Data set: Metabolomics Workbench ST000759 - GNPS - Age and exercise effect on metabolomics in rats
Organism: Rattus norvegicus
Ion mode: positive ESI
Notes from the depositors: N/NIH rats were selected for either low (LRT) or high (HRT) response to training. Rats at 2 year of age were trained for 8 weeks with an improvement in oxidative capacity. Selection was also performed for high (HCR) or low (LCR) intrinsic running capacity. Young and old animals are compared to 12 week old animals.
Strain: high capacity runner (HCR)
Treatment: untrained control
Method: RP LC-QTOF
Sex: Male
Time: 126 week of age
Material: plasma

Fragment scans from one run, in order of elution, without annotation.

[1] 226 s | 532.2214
119.0902,2.0  133.0638,1.8  147.0202,7.2  147.1134,3.4  165.0337,3.1  210.9934,3.1  228.9958,1.9  229.0092,3.2  279.1134,2.6  305.0333,6.6  361.0978,6.3  398.1984,3.2  403.2297,2.1  417.1601,74.4  471.9109,2.2  473.2573,3.2  515.3664,3.9  532.2234,100.0

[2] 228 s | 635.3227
133.0876,1.6  163.1115,6.0  219.1732,2.9  223.0483,2.2  279.1161,2.5  351.2464,2.1  367.3573,3.8  413.2694,6.0  467.1320,3.0  523.1972,5.9  557.1523,2.0  573.1908,2.0  575.1354,2.0  575.3165,3.0  579.2640,22.1  617.1597,3.5  618.1717,2.1  635.3265,100.0

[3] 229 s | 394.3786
59.0632,100.0  71.0880,5.2  88.1115,4.0  149.0227,28.6  150.0267,38.2  151.0285,45.5  152.0305,14.8  168.0368,4.6  169.0382,10.3  195.1228,11.6  281.1631,10.6  307.1793,4.6  311.1699,3.7  334.2183,3.9  377.2466,7.2  377.3158,13.0  377.3304,4.1  394.3760,89.0

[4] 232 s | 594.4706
100.1136,14.2  101.1103,9.5  311.2812,20.8  413.2689,40.0  414.2591,14.4  445.1383,14.9  473.2706,10.3  477.3768,36.1  477.3970,55.0  487.0597,46.9  493.2794,21.0  534.2689,27.3  534.3298,100.0  541.4522,16.5  559.4521,22.3  559.4753,24.2  577.4689,18.9  588.7107,11.5

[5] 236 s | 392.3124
57.0721,2.6  71.0870,3.5  113.1330,2.1  114.1369,1.2  121.0293,1.7  149.0235,100.0  150.0268,50.8  167.0336,12.8  168.0368,6.5  261.1480,1.0  262.1529,2.0  279.1592,3.5  280.1621,8.3

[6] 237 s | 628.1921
149.0419,2.9  207.0320,8.2  223.0639,25.9  265.0273,2.7  266.9991,21.4  281.0518,21.8  285.0091,2.5  297.0853,6.2  315.0929,3.1  341.0173,19.5  355.0706,96.6  371.1010,100.0  429.0860,15.2  445.1214,25.7  593.1528,9.2  611.1765,7.1  611.2867,3.8  628.1941,81.4

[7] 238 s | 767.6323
59.0525,1.3  117.0914,4.2  175.1332,8.1  233.1749,6.3  291.2158,3.6  349.2576,1.8  483.3526,100.0  750.6081,31.8  767.6366,61.1

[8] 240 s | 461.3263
88.1150,1.0  147.1154,1.4  153.1663,0.7  159.1189,0.7  183.1051,0.7  193.0623,1.0  250.1272,1.1  280.9262,2.1  355.3474,0.7  365.3219,1.3  383.3279,3.5  400.9905,1.4  401.2307,1.8  416.2006,2.3  416.2107,1.8  417.3334,23.3  426.3257,1.4  461.3224,100.0

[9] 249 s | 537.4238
59.0624,13.9  147.0544,1.1  147.1429,1.1  281.0404,3.1  282.0678,1.1  375.2487,3.1  416.0385,1.6  417.2849,12.3  433.2707,1.6  433.2935,7.0  477.1006,1.0  477.2186,1.0  477.2470,1.7  477.3503,1.7  493.2554,1.4  504.1198,0.7  520.1407,1.4  537.4238,100.0

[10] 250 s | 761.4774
179.1045,4.2  184.0717,5.6  185.0730,1.5  203.1367,1.5  219.1740,59.8  309.2803,6.1  310.2832,1.2  371.3149,1.7  688.3854,3.4  701.2288,1.3  701.3858,1.9  701.5026,1.6  701.5278,3.4  744.4583,8.7  757.2274,2.8  757.4837,1.1  757.8799,1.1  761.4869,100.0

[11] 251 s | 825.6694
117.0910,4.0  175.1327,6.8  233.1741,6.1  291.2155,4.1  349.2560,2.8  407.3040,1.4  541.3940,100.0  808.6483,35.1  825.6770,73.9

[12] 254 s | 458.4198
88.0759,1.3  88.1130,100.0  132.1376,2.0  135.1208,1.4  155.0304,3.3  173.0396,5.8  174.0433,2.0  285.1696,5.1  286.1681,8.0  315.1805,2.1  397.2935,6.6  398.2943,63.7  423.3594,11.3  441.2932,1.9  441.3216,3.0  441.3557,1.2  441.3907,2.6  458.4182,95.1

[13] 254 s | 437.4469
88.1132,22.9  113.1328,3.1  149.0233,61.7  150.0268,28.3  167.0329,12.1  168.0393,5.8  256.9646,5.4  261.1482,3.4  262.1520,4.9  279.1547,5.7  280.1627,11.8  350.3403,7.2  377.2681,2.8  377.2971,3.2  391.2832,12.6  392.2892,100.0  419.3873,2.9  437.4446,20.6

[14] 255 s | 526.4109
88.1135,0.9  133.0636,9.1  133.0829,1.4  177.0906,79.1  327.1813,21.6  413.2665,1.7  491.4405,2.6  508.3760,0.9  509.3559,0.9  509.4028,2.9  509.4690,1.3  526.4051,100.0

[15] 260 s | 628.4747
119.0858,1.8  133.0661,1.0  135.0810,0.8  177.0908,17.9  238.1548,1.0  331.2965,0.8  355.0648,0.8  355.2061,0.8  371.1009,0.8  413.2663,0.8  414.2682,1.1  415.2369,3.4  477.3619,0.9  485.3466,1.0  568.2425,0.8  569.3555,12.0  611.4305,16.7  628.4656,100.0

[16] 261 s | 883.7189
117.0913,3.5  175.1320,7.2  233.1752,5.6  291.2171,4.1  349.2555,3.7  407.2993,2.3  599.4338,100.0  866.6891,33.8  883.7158,88.1

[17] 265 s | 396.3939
59.0634,100.0  101.0606,1.4  276.0487,1.3  321.3184,1.4  338.3315,1.4  338.3454,5.8  350.3401,1.4  351.3470,2.8  379.2793,1.5  396.3963,72.7

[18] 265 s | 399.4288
57.0728,6.4  59.0602,6.5  83.0889,4.3  85.1024,3.9  88.1135,63.6  121.1022,3.5  143.0119,3.8  173.0954,11.1  175.0439,7.0  199.0747,33.0  213.0844,4.6  256.9677,5.1  299.1587,46.2  338.3468,12.6  338.9566,17.5  339.3465,100.0  381.3150,29.9  399.4312,15.8

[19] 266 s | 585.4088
133.0635,2.0  177.0907,17.1  178.0960,9.0  248.1339,1.1  361.3276,0.6  371.2147,1.8  372.1982,1.1  372.2063,0.6  413.2729,1.2  435.2653,0.7  436.3157,0.5  489.2710,1.4  523.2296,1.3  525.2461,0.9  567.4144,0.6  585.4135,100.0

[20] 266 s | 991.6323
133.0844,5.6  177.1129,7.7  309.2777,38.4  310.2850,4.7  311.2964,3.7  344.2270,3.5  388.2611,4.6  415.2453,4.4  459.2848,8.7  476.3127,3.6  592.2387,3.5  740.5472,4.9  760.4630,3.5  983.3806,5.7  987.1252,12.4  987.3749,11.4  987.6349,18.7  991.6387,100.0

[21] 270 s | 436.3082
57.0716,1.3  71.0874,2.0  98.9765,2.8  113.1328,1.9  149.0231,48.0  153.0536,1.4  167.0325,8.0  261.1485,3.5  279.1597,9.3  310.2067,1.8  366.2697,1.6  372.2601,1.5  374.2751,10.3  376.2879,100.0  391.2842,50.1  418.3434,2.2  419.1623,3.2  419.3165,2.5

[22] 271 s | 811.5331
133.0850,9.3  177.1115,10.7  184.0725,17.6  309.2782,70.0  310.2819,17.3  338.3421,20.5  339.3455,17.9  474.2483,8.0  564.3845,6.0  749.2889,7.8  751.3662,11.2  793.5641,16.3  803.0222,6.3  807.0238,21.5  807.2791,23.2  807.5137,6.9  808.9543,6.0  811.5354,100.0

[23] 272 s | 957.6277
133.0864,5.8  177.1095,4.0  221.1403,5.3  307.2585,7.8  309.2801,42.5  310.2846,8.3  419.2301,7.9  547.3130,4.6  620.2994,14.5  868.4921,6.6  946.2587,4.3  951.6332,8.7  951.9604,13.9  952.2831,16.3  953.3428,5.6  953.5963,7.2  953.6277,4.3  957.6140,100.0

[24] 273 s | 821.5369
201.1617,0.8  219.1735,14.0  266.1142,1.0  309.2802,1.3  350.1704,42.5  431.2317,0.9  512.2735,2.1  568.3353,31.5  786.5015,79.5  804.5112,10.6  817.5269,1.2  821.5317,100.0

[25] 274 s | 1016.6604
133.0874,3.8  177.1135,2.9  307.2607,4.1  309.2786,14.2  310.2799,2.6  327.1999,1.4  391.2823,4.1  433.4038,5.0  551.3079,1.6  573.4155,1.9  626.3096,1.7  626.4554,4.8  1005.3101,3.0  1010.6662,1.5  1010.9716,12.4  1011.3165,11.5  1013.4156,1.5  1016.6611,100.0

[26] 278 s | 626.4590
119.0872,1.1  433.4038,100.0  454.1272,1.1  457.4041,3.6  475.4071,2.1  498.4109,1.6  499.4269,1.8  509.1914,1.0  510.1876,4.4  514.2024,1.2  529.4260,2.9  555.4075,2.3  566.2484,10.5  573.4118,16.7  609.3393,1.6  609.4308,6.6  626.4621,35.0

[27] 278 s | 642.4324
119.0881,4.8  239.2381,1.9  272.2097,1.6  336.1829,1.8  337.1782,1.5  385.2973,5.9  456.1326,2.2  487.3398,3.3  505.3496,6.6  511.1910,2.4  512.1973,7.8  513.1998,9.7  568.2587,4.4  569.2603,10.5  624.3222,4.2  625.3196,100.0  625.4053,23.9  642.4362,15.6

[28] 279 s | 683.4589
223.0526,1.5  272.2096,1.2  279.1133,1.5  335.1771,1.9  336.1800,2.6  337.1834,1.4  453.1182,1.4  454.1262,2.9  455.1270,3.1  509.1813,2.6  510.1860,10.3  511.1899,15.9  566.2487,5.6  567.2510,14.8  621.3105,3.4  622.3105,15.8  623.3145,100.0  683.4540,2.2

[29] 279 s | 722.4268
60.0841,0.9  100.1129,1.6  101.1130,1.1  102.1297,37.0  433.1486,0.6  509.1838,2.0  565.2449,1.4  621.3063,24.6  623.3118,1.2  720.1215,1.0  722.4230,100.0

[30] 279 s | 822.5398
133.0884,1.0  177.1111,0.7  184.0736,8.5  201.1602,1.1  202.1646,0.8  283.1738,0.8  309.2790,9.9  310.2818,1.7  564.3707,0.8  621.2934,1.2  643.2851,2.0  644.2953,0.7  762.3282,1.3  804.5480,24.8  818.0287,3.6  818.2786,2.1  818.5202,1.3  822.5362,100.0

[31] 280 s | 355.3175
55.0580,1.9  57.0739,1.7  69.0718,1.7  81.0726,1.7  93.0754,1.3  97.1027,2.9  111.1169,1.3  114.0925,1.4  123.1143,1.3  125.1312,1.3  135.1163,1.5  265.2542,2.1  267.2715,1.8  303.3032,4.2  321.3145,11.6  337.3138,11.5  338.3416,100.0  355.3186,5.2

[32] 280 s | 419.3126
57.0730,8.6  71.0880,16.3  85.1024,10.3  127.1508,15.8  147.0215,6.0  149.0247,60.3  167.0306,3.8  223.0508,4.0  231.0075,5.4  273.2048,5.0  273.2281,3.0  275.1631,16.0  293.1810,17.3  337.1844,5.7  362.0927,6.0  363.0917,4.1  363.1287,2.6  419.3130,100.0

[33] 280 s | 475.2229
129.0116,2.7  147.0235,3.1  148.0218,4.2  159.0159,2.6  165.0385,3.7  166.0320,2.6  212.9947,3.5  229.0013,4.9  307.1066,8.4  335.1762,3.8  362.1042,5.2  363.0999,6.2  363.1804,5.9  415.1467,3.5  418.1574,26.7  419.1653,100.0  473.7077,3.0  475.2216,60.5

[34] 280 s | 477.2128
57.0726,1.3  147.1174,2.1  159.0791,1.4  193.0402,2.6  197.1311,1.4  213.1622,4.0  215.1440,6.4  223.0518,13.3  243.1676,1.8  271.2049,12.6  279.1150,21.3  287.0173,1.5  297.1196,1.5  305.0321,14.4  335.1764,39.3  361.0956,26.3  417.1566,100.0  477.2135,6.8

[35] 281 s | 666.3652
223.0520,1.3  271.2058,1.6  279.1141,1.8  335.1775,2.1  433.1521,2.2  453.1208,2.8  509.1826,11.2  565.2459,9.7  621.3077,100.0  666.3657,94.2

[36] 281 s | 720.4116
83.0872,1.0  100.1136,12.5  509.1849,0.7  565.2424,0.6  621.3069,10.8  718.1196,0.6  720.4119,100.0

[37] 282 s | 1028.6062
335.1778,1.3  391.2841,1.9  509.1837,5.0  565.2451,8.3  621.3084,100.0  638.3349,36.5  1028.6060,14.5

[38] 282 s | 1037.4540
133.0816,1.5  283.2594,2.1  309.2775,4.9  335.1729,3.4  399.2520,10.2  400.2610,4.2  417.1572,27.0  417.2213,1.6  509.1859,15.8  565.2450,12.3  621.3073,100.0  622.3118,6.8  643.2844,2.2  644.2781,3.4  977.1550,3.3  1020.6545,3.4  1031.6702,6.8  1037.4408,44.6

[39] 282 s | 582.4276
111.0462,2.1  119.0853,2.3  129.0552,5.7  147.0669,4.9  223.0504,5.0  267.2647,4.1  271.2075,2.5  279.1180,4.5  335.1807,3.6  413.3267,52.2  431.3373,48.2  453.1238,4.6  509.1667,4.1  509.1873,13.4  547.3934,7.0  565.2450,100.0  565.4088,56.2  582.4316,16.1

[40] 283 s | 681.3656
213.1639,1.1  215.1436,3.0  223.0525,6.2  241.1956,1.4  243.1738,1.3  271.2062,7.5  279.1150,8.5  297.1255,1.1  335.1777,13.5  397.0604,2.6  453.1223,13.8  509.1838,42.7  565.2462,44.7  619.3259,1.5  621.3071,100.0  622.3138,2.1  681.3702,10.2

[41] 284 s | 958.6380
133.0859,0.9  223.0459,0.9  271.2084,1.3  309.2844,1.8  335.1741,2.5  338.2202,1.9  338.2661,0.9  338.3411,53.8  453.1248,1.6  509.1820,7.6  565.2440,10.1  621.3087,87.7  952.9507,2.5  958.6387,100.0

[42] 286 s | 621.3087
159.0803,2.3  213.1635,2.6  215.1429,6.8  223.0512,13.2  241.0625,2.9  241.1949,3.0  243.1742,3.1  271.2054,15.4  279.1139,17.4  297.1248,3.2  335.1766,20.7  397.0597,6.9  433.1534,7.4  453.1212,24.3  509.1825,56.2  565.2449,42.8  619.3289,2.2  621.3067,100.0

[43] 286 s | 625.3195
223.0509,5.1  225.0587,2.5  271.2018,1.9  279.1145,3.8  281.1178,2.2  335.1770,2.1  336.1794,2.4  453.1203,7.4  456.1337,2.9  457.1322,3.6  509.1828,36.8  511.1856,2.0  512.1945,10.8  513.1918,13.2  565.2465,67.0  568.2590,3.5  569.2537,14.1  625.3198,100.0

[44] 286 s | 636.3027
265.1056,3.2  281.0909,2.5  321.1666,2.7  337.1547,12.6  430.3671,3.6  507.1659,2.9  533.2203,3.7  563.2131,1.7  565.1844,1.7  619.2888,100.0  621.2470,1.8  621.3083,11.7  636.2945,5.1

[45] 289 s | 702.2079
184.0750,5.2  207.0322,4.8  223.0639,12.1  266.9992,12.6  281.0497,18.6  297.0841,7.4  309.2809,2.3  315.0972,2.8  341.0169,22.9  355.0685,48.7  371.1013,46.7  429.0850,36.0  445.1198,36.1  519.1346,4.5  643.2922,13.8  644.2928,55.6  667.1743,12.2  702.2142,100.0

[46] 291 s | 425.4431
88.1139,100.0  102.1277,5.0  133.0886,4.0  149.0257,2.4  211.1008,3.1  239.1487,13.5  240.1522,13.8  260.9956,2.3  326.3403,2.8  338.2044,3.3  338.3422,24.3  365.0661,3.1  365.3297,3.1  365.3525,3.9  382.3885,2.9  407.2458,2.8  408.3448,11.3  425.4470,63.1

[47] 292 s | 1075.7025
133.0869,1.6  177.1125,1.5  283.1782,1.1  309.2786,13.9  310.2828,2.3  455.3258,2.2  507.2823,1.0  643.2899,3.1  696.5077,1.1  951.6566,1.2  1044.7041,1.0  1064.3297,1.4  1064.6901,1.0  1069.6769,2.5  1070.0234,11.7  1070.3567,4.5  1072.2422,1.2  1075.6995,100.0

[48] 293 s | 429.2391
88.1125,1.2  165.0883,2.6  220.9992,0.6  309.0589,1.4  429.2390,100.0

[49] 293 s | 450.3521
59.0639,100.0  60.0569,3.7  60.0644,3.4  60.0683,6.1  60.0843,17.7  71.0842,2.2  88.1148,8.1  149.0228,11.1  151.0705,2.4  165.0902,2.5  177.0930,1.7  351.3453,10.7  391.2882,12.2  415.3376,2.6  415.3565,20.5  433.2207,2.7  433.3147,2.7  433.3395,9.4

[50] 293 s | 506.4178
88.1137,97.6  116.1080,3.5  116.1413,14.4  386.0100,3.2  446.3623,8.5  471.2410,3.5  506.4252,100.0

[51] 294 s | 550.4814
88.1143,40.9  132.1390,1.3  155.0742,1.6  159.1128,0.8  184.0705,3.3  205.9801,0.9  317.1101,8.0  318.1096,2.8  413.2694,0.6  490.2239,2.1  490.2512,16.9  532.4705,5.2  550.4803,100.0

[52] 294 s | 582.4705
69.0336,2.9  88.1133,13.4  129.0559,10.5  147.0646,9.6  151.1421,1.8  267.2593,4.9  395.3065,3.0  413.3232,100.0  431.3367,69.6  541.3792,4.6  547.3874,7.9  547.4036,7.9  565.2505,3.5  565.4069,98.6

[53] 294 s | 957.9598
89.0630,2.0  133.0858,4.8  177.1100,5.5  239.1448,1.4  300.2059,3.1  309.2791,35.3  310.2777,2.1  331.1699,1.6  353.3076,1.1  419.2271,1.9  503.2928,2.7  507.2704,5.1  635.4631,3.0  643.4686,1.5  652.5009,3.1  896.0772,0.9  952.2899,24.7  957.9590,100.0

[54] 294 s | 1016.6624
133.0856,3.0  177.1103,1.8  309.2772,29.4  310.2857,2.1  353.3018,1.1  371.2278,1.9  375.2106,1.2  396.3018,1.2  419.2258,1.2  507.2585,1.4  547.3297,1.6  696.5249,1.4  828.6089,1.2  1005.3369,1.3  1005.6572,1.9  1010.9865,19.7  1011.3243,9.2  1016.6640,100.0

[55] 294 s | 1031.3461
133.0844,1.9  309.2781,20.4  310.2770,1.3  327.1998,1.4  353.3021,1.8  392.2902,1.4  441.3545,1.6  551.3030,1.5  622.2995,1.4  623.3170,4.6  624.3230,2.2  643.2994,1.7  1019.9810,2.0  1022.6937,2.5  1025.6661,12.2  1025.9994,9.1  1028.0051,1.5  1031.3375,100.0

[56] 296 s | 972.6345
133.0852,3.4  177.1120,2.6  309.2788,40.7  310.2809,3.1  327.1995,1.8  375.1976,1.8  415.2546,1.9  547.3364,1.6  551.3041,1.9  564.3623,2.4  621.3107,4.2  740.5254,1.6  961.2791,3.6  961.6212,2.7  966.9590,17.1  967.2925,14.9  969.5189,1.7  972.6382,100.0

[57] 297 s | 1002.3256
133.0854,2.6  177.1118,1.7  309.2780,26.9  310.2819,3.9  353.3073,1.2  415.2508,1.2  432.2787,1.1  459.2778,1.4  507.2737,1.1  551.3024,1.0  564.3481,1.1  591.4406,1.1  990.9633,2.6  996.3104,1.8  996.6448,15.3  996.9809,5.9  999.1163,1.0  1002.3212,100.0

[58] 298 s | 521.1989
59.0625,4.5  147.0227,9.3  147.1196,5.4  149.0349,1.1  159.0180,2.9  165.0296,4.1  210.9899,2.9  215.0781,1.6  223.0536,2.0  225.0734,1.3  229.0016,8.0  279.1127,1.9  305.0288,5.6  305.0432,1.2  361.0984,11.1  372.9760,1.3  417.1591,100.0  521.1956,84.0

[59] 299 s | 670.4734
119.0843,14.9  239.2392,7.8  280.0883,4.3  385.2943,61.2  413.2599,7.8  501.3570,22.9  501.3677,13.4  505.3589,7.7  519.3292,7.8  519.3675,72.7  625.4095,18.6  635.4341,4.3  635.4982,15.0  653.3859,6.5  653.4099,4.2  653.4407,100.0  653.4783,8.7  653.4887,4.4

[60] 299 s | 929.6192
133.0846,4.4  137.0639,1.7  309.2784,24.3  310.2828,8.5  311.2751,2.4  344.2466,1.8  353.2970,3.0  371.2287,1.9  415.2535,2.6  608.4785,2.6  912.5573,2.4  918.2599,7.8  923.6079,3.9  923.9349,5.6  923.9666,1.6  924.2838,9.2  926.6325,2.4  929.6147,100.0

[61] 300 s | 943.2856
133.0878,2.8  221.1355,2.4  265.2540,2.8  307.2604,1.4  309.2773,38.9  310.2820,2.7  371.2247,3.7  375.2029,1.6  441.3633,2.2  463.2622,2.0  881.1345,2.0  931.9448,7.2  932.2666,3.6  937.5809,2.6  937.6125,14.3  937.9433,4.2  937.9655,3.5  943.2877,100.0

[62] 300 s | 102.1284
53.0072,0.7  57.0730,0.6  58.0679,2.0  60.0476,50.4  60.0843,32.8  74.0993,1.4  102.1293,100.0

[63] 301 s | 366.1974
57.0730,1.3  88.1133,36.2  127.0910,1.0  139.0101,1.0  201.0476,8.6  201.0577,1.3  223.1015,1.3  245.9679,1.4  246.0033,2.8  279.0947,100.0  284.3033,4.5  324.1852,3.2  349.2923,2.5  349.3094,1.7  366.1990,25.0

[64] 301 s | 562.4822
55.0588,1.8  83.0868,7.0  88.1133,10.9  100.1124,58.8  100.1345,1.2  155.0742,2.3  383.3212,2.4  413.2527,11.2  465.3894,4.0  480.3986,4.0  484.3143,6.8  502.3260,11.0  502.3750,6.2  544.3394,4.3  562.4823,100.0

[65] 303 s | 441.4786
59.0666,3.3  88.1129,100.0  102.1273,1.9  103.1325,3.8  129.0501,3.2  203.0807,12.1  315.1508,5.0  321.2137,3.4  354.3249,1.8  383.3065,17.1  423.3748,5.8  441.4829,32.7

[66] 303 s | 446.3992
95.0867,1.8  139.0754,5.9  164.1049,1.5  165.0614,2.1  165.0917,100.0  179.1081,2.8  202.1180,2.3  205.1233,5.5  219.1454,1.5  222.1192,2.1  233.1512,1.8  290.2953,3.2  307.3006,2.8  308.3049,7.0  411.3626,2.4  418.3779,4.1  428.3885,52.1  429.3707,59.6

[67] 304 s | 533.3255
59.0622,27.5  100.1147,47.8  143.1127,100.0  143.1207,89.9  143.1556,42.9  231.0144,27.2  249.0278,94.2  516.3530,81.4  516.4092,54.3  516.4252,27.1

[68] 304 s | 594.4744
88.1132,24.8  100.1112,100.0  267.2607,25.9  275.2418,17.5  414.2733,32.2  534.2739,36.6  577.4319,76.1  577.4758,38.1

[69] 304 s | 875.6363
133.0864,2.3  177.1054,1.8  265.2432,3.2  283.1670,1.7  283.2537,1.1  309.2775,5.2  413.2656,100.0  485.3524,5.4  697.5078,2.6  858.4818,6.8  858.5119,3.9  875.6361,50.3

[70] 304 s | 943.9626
133.0846,4.2  309.2796,39.0  310.2827,14.2  327.2015,5.0  371.2408,5.3  419.2198,3.0  503.3125,5.2  547.3223,2.7  723.5546,3.1  740.5633,7.1  932.5881,3.5  932.6307,5.1  932.9373,3.5  937.9534,5.3  938.2706,9.6  938.3079,10.2  938.6063,9.7  943.9492,100.0

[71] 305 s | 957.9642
133.0863,2.8  265.2492,2.4  283.1753,1.6  309.2782,33.8  310.2828,2.6  327.1960,1.7  335.3030,1.4  415.2536,1.3  419.2249,1.5  591.4382,1.4  696.5297,2.0  834.1746,2.2  897.4788,6.6  952.2419,1.9  952.2860,17.0  952.6006,7.7  952.6312,2.9  957.9621,100.0

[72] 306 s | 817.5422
163.1111,5.4  179.1085,1.6  217.1575,2.0  219.1740,15.4  346.1729,2.4  364.1848,1.9  470.2253,5.4  526.2933,4.0  564.3442,2.7  576.2669,16.6  582.3571,2.0  614.3193,1.8  632.3295,26.8  688.3909,60.4  744.4560,15.8  744.4917,1.6  800.5245,6.8  817.5425,100.0

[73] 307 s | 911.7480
117.0920,3.2  175.1326,7.3  233.1742,6.1  291.2183,2.4  349.2536,2.7  407.3015,1.9  465.3558,1.0  599.4348,100.0  894.7196,36.0  894.8029,1.0  911.7457,93.1

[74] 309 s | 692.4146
88.1140,11.1  184.0743,1.9  282.2822,1.6  302.1389,2.0  328.9264,1.3  342.9605,1.3  356.9763,1.3  414.2745,4.3  595.2368,1.1  617.1793,1.7  630.1981,2.3  632.1646,8.6  632.2867,1.2  634.4793,4.9  657.5225,1.2  657.5460,1.8  690.2297,0.6  692.4176,100.0
